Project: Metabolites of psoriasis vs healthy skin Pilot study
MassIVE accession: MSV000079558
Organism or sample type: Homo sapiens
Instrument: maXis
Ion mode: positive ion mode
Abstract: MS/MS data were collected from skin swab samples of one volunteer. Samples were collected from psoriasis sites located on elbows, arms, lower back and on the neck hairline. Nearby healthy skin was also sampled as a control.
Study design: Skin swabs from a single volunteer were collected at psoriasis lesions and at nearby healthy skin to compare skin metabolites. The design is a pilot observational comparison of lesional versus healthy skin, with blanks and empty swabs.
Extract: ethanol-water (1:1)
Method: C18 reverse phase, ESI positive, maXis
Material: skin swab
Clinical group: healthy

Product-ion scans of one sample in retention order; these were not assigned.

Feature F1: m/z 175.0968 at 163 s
(83.0861 999);(109.9304 153);(113.0983 585);(114.0558 441);(129.0128 378);(139.0432 270);(139.0784 162);(139.9636 468);(141.0334 135);(153.9517 279);(155.0662 216);(157.0131 531)

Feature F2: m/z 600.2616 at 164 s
(140.0693 127);(159.0822 132);(166.0804 132);(190.0941 127);(204.0853 130);(238.1220 118);(243.1175 114);(247.0946 127);(249.1100 999);(250.1103 353);(251.1269 148);(253.8244 114);(267.1233 311);(267.1514 212);(268.1303 161);(280.1235 114);(308.0954 114);(311.1456 134);(313.1620 116);(331.1142 118);(364.1370 134);(365.1419 163);(367.1708 112);(399.2374 116);(413.2285 132);(422.1096 143);(426.0930 114);(436.1669 141)

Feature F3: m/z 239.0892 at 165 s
(93.0653 66);(113.0960 24);(120.0828 93);(126.0271 75);(151.0376 90);(163.0762 70);(167.1042 55);(176.0744 70);(194.1142 18);(195.1375 33);(196.9356 89);(205.1233 71);(211.0737 39);(220.1043 59);(221.1555 54);(223.1241 62);(239.0900 999)

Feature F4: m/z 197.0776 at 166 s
(97.0050 252);(121.1104 258);(123.0786 232);(143.0757 242);(146.9948 185);(153.8061 252);(167.0117 242);(167.1042 170);(167.2070 103);(179.1027 293);(181.0873 288);(187.0803 397);(192.1223 345);(197.0801 999)

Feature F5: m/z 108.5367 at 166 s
(90.9525 201);(95.0143 210);(97.5128 285);(98.5094 999)

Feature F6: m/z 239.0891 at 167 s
(86.1047 159);(99.9106 38);(105.0338 90);(109.1128 100);(120.0822 61);(141.0570 166);(142.8856 82);(151.0838 179);(154.0948 54);(163.0712 105);(168.0591 187);(175.0710 113);(177.1234 133);(179.0547 59);(181.0847 133);(191.0329 146);(192.1087 123);(194.9767 143);(195.0516 154);(220.1015 136);(221.1527 102);(222.0968 74);(223.0963 136);(223.1319 100);(225.0126 161);(239.0905 999)

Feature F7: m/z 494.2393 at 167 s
(121.0995 222);(130.8733 262);(131.0530 289);(135.0821 226);(149.0993 293);(163.0763 262);(165.8295 222);(181.0598 315);(188.0742 222);(192.7871 226);(195.0322 258);(211.0779 457);(237.0905 466);(238.0984 235);(241.0845 324);(251.1460 306);(253.0746 231);(277.1141 258);(279.1357 999);(280.1482 351);(297.1461 413);(301.0357 253);(317.1888 306);(321.1381 235);(363.1706 231);(386.9997 280);(427.2473 266);(491.1858 262)

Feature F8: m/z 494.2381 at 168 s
(151.0280 287);(163.0737 350);(181.0465 643);(185.0872 442);(188.1178 276);(199.0617 390);(202.0854 276);(211.0769 356);(212.0727 333);(221.0965 362);(226.0964 545);(237.0895 545);(239.0895 505);(253.0967 281);(253.1916 390);(276.0934 477);(277.1204 321);(277.1472 310);(279.1379 568);(280.1397 339);(291.1195 287);(297.1497 999);(298.1453 299);(315.1593 763);(316.1558 339);(377.0065 379);(386.1202 281);(413.1602 333)

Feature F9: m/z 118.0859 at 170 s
(85.5246 319);(107.0214 333);(118.0872 999)

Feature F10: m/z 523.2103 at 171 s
(85.0307 102);(121.1017 108);(169.0428 198);(174.0701 125);(175.1445 135);(176.0824 102);(187.0531 100);(190.0970 118);(200.0614 118);(219.1076 100);(220.0713 408);(265.1116 98);(265.1408 102);(267.1575 159);(268.1565 120);(277.0511 153);(278.1375 116);(297.1129 114);(304.7305 102);(305.1263 116);(307.1104 999);(308.1216 125);(319.0644 125);(359.0038 116);(422.1506 120);(461.2728 135);(473.1494 121);(494.5706 127)

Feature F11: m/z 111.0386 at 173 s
(87.0072 999);(97.0265 602);(99.0124 958);(99.9582 342)

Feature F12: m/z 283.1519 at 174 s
(101.8915 425);(109.0691 408);(111.0692 308);(112.0856 300);(123.0391 366);(149.1356 366);(151.0719 183);(161.0945 325);(168.0892 558);(177.0121 533);(179.2328 450);(180.2216 541);(181.0499 416);(182.0517 466);(183.0954 541);(192.1141 383);(209.0770 458);(219.1404 491);(221.1171 400);(225.2153 416);(229.1524 366);(239.1478 283);(243.0680 441);(251.0577 416);(252.9195 300);(265.1363 724);(265.1893 458);(283.1523 999)

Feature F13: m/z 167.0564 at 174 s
(106.0385 372);(109.0276 301);(125.9847 378);(129.0376 367);(149.0450 438);(150.0474 775);(151.0254 331);(151.1158 183);(167.0552 999)

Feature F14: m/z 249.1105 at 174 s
(115.0387 509);(128.0684 538);(136.0820 634);(139.0689 528);(147.1189 423);(177.0862 192);(180.8520 634);(191.1081 605);(195.0415 442);(202.1023 471);(203.0926 682);(212.0511 451);(214.1463 240);(231.1339 202);(232.1202 547);(249.1069 999)

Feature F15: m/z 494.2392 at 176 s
(115.1091 342);(119.0887 516);(163.0737 449);(181.0463 838);(193.0052 362);(195.0988 349);(199.0589 563);(218.1240 429);(219.0999 282);(221.0817 362);(223.0696 389);(225.1090 463);(235.1437 309);(236.1049 295);(239.0895 329);(253.1361 369);(261.1197 389);(264.0705 342);(265.0761 355);(267.1593 744);(268.1794 422);(278.1044 315);(279.1357 302);(283.1497 329);(298.1469 335);(315.1553 999);(381.1363 335);(448.9111 342)

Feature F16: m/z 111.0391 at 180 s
(87.0016 950);(92.9445 868);(97.0304 999);(101.9195 721)

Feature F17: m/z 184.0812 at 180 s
(109.0670 458);(113.9644 440);(125.9891 513);(139.0032 376);(139.1228 687);(141.9555 632);(151.0669 431);(155.0685 330);(159.9703 999);(165.0929 495);(165.1312 422);(167.0682 532);(167.1080 586);(170.0595 495);(179.9787 578)

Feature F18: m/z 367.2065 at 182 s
(99.0421 397);(100.0477 294);(109.0649 441);(128.0976 206);(162.0749 382);(175.1181 411);(183.0642 389);(189.1306 419);(204.0626 323);(205.0862 360);(213.1089 330);(222.1232 294);(239.0924 279);(267.1644 375);(271.0451 397);(313.2145 316);(324.0549 382);(333.1830 316);(349.1779 279);(349.2475 257);(350.1917 228);(351.1224 250);(351.1485 242);(351.2081 492);(351.2453 345);(365.1594 382);(365.1962 808);(367.2073 999)

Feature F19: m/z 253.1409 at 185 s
(109.0628 184);(117.8488 255);(127.1028 192);(146.0563 276);(151.1060 213);(164.1136 196);(167.1401 230);(171.1371 138);(174.9709 213);(177.0306 188);(195.0986 192);(199.1176 192);(202.0740 313);(209.0913 234);(211.0910 230);(213.0045 196);(214.0968 289);(227.1946 234);(238.0454 293);(242.0834 209);(253.1410 999)

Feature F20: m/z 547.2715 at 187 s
(163.0762 500);(175.0735 450);(181.0632 467);(183.0939 450);(193.0880 516);(210.0987 475);(211.0940 475);(229.0893 491);(235.0918 434);(247.1295 410);(253.0081 410);(263.0893 483);(267.0703 418);(285.1308 999);(286.0538 410);(286.1379 516);(287.1341 459);(305.1436 450);(327.9891 393);(343.1041 491);(379.1749 418);(393.1558 475);(393.1874 442);(416.1759 410);(510.2011 393);(527.0052 393);(530.1909 401);(545.1162 418)

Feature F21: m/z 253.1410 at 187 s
(101.0564 185);(133.0610 240);(136.0890 166);(137.1159 116);(149.0968 194);(151.0743 264);(156.1075 254);(156.9631 273);(161.0920 166);(163.1143 319);(166.0958 166);(179.1064 250);(181.1596 199);(195.0126 296);(202.0797 319);(207.0991 453);(209.1172 171);(211.0966 166);(219.0586 148);(220.0778 116);(230.0200 240);(234.1600 240);(240.0402 180);(245.0681 273);(253.1403 999)

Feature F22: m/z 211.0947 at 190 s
(85.0674 353);(95.0880 302);(105.0277 212);(105.0745 320);(149.0599 339);(150.1303 240);(152.1465 231);(165.0752 217);(165.1033 198);(189.0761 80);(192.1032 207);(192.1418 278);(193.1047 259);(194.0562 221);(195.0960 184);(195.1238 311);(197.0222 122);(201.0863 297);(211.0966 999)

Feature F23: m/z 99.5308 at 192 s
(82.9647 999)

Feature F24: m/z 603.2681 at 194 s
(107.0481 373);(143.0496 367);(167.0744 399);(203.1295 367);(205.1661 259);(209.0771 331);(214.0562 259);(227.0574 357);(235.0888 259);(245.0663 476);(246.0807 259);(256.0879 300);(263.0792 424);(265.1409 373);(267.0704 321);(278.0945 285);(285.1737 285);(291.9919 285);(295.1870 259);(307.1629 300);(315.0751 254);(362.1560 259);(395.2163 259);(415.1655 999);(507.2106 254);(570.3257 269);(600.6906 310);(601.6995 316)

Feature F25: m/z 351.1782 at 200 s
(123.0765 411);(140.9933 541);(171.0801 376);(211.1346 505);(223.1736 693);(228.0797 611);(233.1575 728);(238.0825 623);(250.1673 70);(251.0705 599);(253.1470 693);(260.1987 458);(285.0665 270);(286.0306 470);(291.0383 388);(295.1564 764);(309.0946 376);(309.9725 764);(311.0760 470);(315.0647 846);(315.1917 517);(324.0125 517);(331.2232 576);(332.9984 458);(333.2052 693);(333.2959 364);(349.1291 552);(349.1976 999)

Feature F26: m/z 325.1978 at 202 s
(125.0917 490);(133.1002 583);(137.0556 537);(151.1112 842);(157.1228 500);(158.0761 509);(163.0257 999);(171.1114 472);(178.9990 601);(180.1071 639);(181.0489 999);(187.1459 472);(189.1300 500);(197.0755 685);(209.1578 565);(211.1001 731);(219.0239 490);(265.0926 601);(278.9707 490);(289.1829 675);(291.0792 648);(295.1292 694);(297.0311 805);(301.0724 759);(309.2346 472);(310.1792 481);(313.0708 583);(325.2016 962)

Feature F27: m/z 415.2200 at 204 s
(127.0851 91);(137.0649 63);(137.0952 85);(144.9845 72);(164.1138 63);(173.0673 88);(176.0430 63);(178.1144 72);(184.0746 85);(185.1171 63);(201.0610 86);(205.1293 120);(213.0774 63);(233.0794 999);(234.0813 92);(273.0293 82);(291.1537 72);(295.2248 71);(308.1099 131);(343.1082 82);(361.2527 89);(363.1217 66);(364.1983 72);(377.2192 74);(390.0053 88);(397.1872 72);(413.1807 62);(415.2198 80)

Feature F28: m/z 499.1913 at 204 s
(129.0423 573);(133.0864 505);(151.0411 999);(152.0406 662);(153.0528 662);(169.0425 550);(171.0126 517);(187.0860 505);(194.0923 494);(197.0057 539);(206.0899 584);(224.9263 763);(233.0829 528);(253.0653 505);(271.2223 618);(285.0565 573);(289.1489 629);(291.1120 629);(291.1551 517);(293.1340 494);(304.0199 618);(305.0274 674);(313.0844 550);(323.6655 797);(383.1964 606);(421.3306 505);(466.2093 842);(482.2437 550)

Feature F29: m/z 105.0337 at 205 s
(90.0222 417);(105.0325 999)

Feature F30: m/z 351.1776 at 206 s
(97.0971 415);(101.0565 537);(145.1066 641);(151.0940 415);(191.1071 386);(207.1385 424);(234.9945 679);(235.1712 452);(237.0835 386);(251.1303 452);(255.1472 443);(263.0992 575);(281.1896 358);(293.1379 405);(293.1726 565);(295.1632 443);(306.1866 500);(306.3466 612);(309.1889 368);(312.2094 547);(315.1670 594);(317.0155 509);(323.1756 434);(333.1918 339);(334.2111 377);(339.1207 386);(349.1889 556);(351.1817 999)
